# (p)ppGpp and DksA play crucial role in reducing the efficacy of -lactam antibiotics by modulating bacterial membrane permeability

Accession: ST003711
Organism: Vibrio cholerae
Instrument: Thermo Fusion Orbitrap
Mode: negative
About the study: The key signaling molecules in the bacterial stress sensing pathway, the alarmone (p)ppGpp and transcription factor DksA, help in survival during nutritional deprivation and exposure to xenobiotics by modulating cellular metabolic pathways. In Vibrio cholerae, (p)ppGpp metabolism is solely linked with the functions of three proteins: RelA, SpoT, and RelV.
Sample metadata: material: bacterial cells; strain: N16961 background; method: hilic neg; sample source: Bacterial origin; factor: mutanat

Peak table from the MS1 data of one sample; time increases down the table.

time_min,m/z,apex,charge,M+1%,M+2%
10.26,297.1532,1.6e4,-,-,-
10.29,89.0242,5.6e4,-,-,-
10.29,326.1108,7.5e3,-,-,-
10.29,121.0405,5.4e3,-,-,-
10.32,132.0202,4.8e3,-,-,-
10.35,370.8907,7.9e3,-,-,-
10.35,486.8155,4.9e3,-,-,-
10.38,670.8376,5.7e3,-,-,-
10.41,158.9700,3.3e4,-,-,-
10.41,648.7907,5.4e3,-,-,-
10.44,124.0402,1.2e4,-,-,-
10.44,548.8159,1.1e4,-,-,-
10.47,228.8481,1.0e4,-,-,-
10.47,120.0565,4.8e3,-,-,-
10.50,254.8907,6.0e3,-,-,-
10.50,490.8315,4.9e3,-,-,-
10.53,662.7671,5.4e3,-,-,-
10.59,490.9147,8.5e3,-,-,-
10.59,87.0198,5.3e3,-,-,-
10.62,530.8499,5.3e3,-,-,-
10.68,166.0509,6.7e3,-,-,-
10.70,354.8411,4.8e3,-,-,-
10.73,322.8015,5.3e3,-,-,-
10.73,588.7511,5.2e3,-,-,-
10.73,108.0215,5.2e3,-,-,-
10.73,280.9085,4.9e3,-,-,-
10.76,442.8257,7.2e3,-,-,-
10.79,127.0011,4.6e4,-,-,-
10.82,236.8613,9.6e3,-,-,-
10.85,432.8728,8.2e3,-,-,-
10.85,173.0818,5.3e3,-,-,-
10.88,82.0296,6.0e3,-,-,-
10.88,111.0086,5.1e3,-,-,-
10.88,129.0192,4.8e3,-,-,-
10.94,322.7442,5.6e3,-,-,-
11.00,98.9667,5.5e4,-,-,-
11.00,115.0399,4.1e4,-,-,-
11.00,96.9599,5.6e3,-,-,-
11.06,466.8702,1.0e4,-,-,-
11.06,140.0352,5.9e3,-,-,-
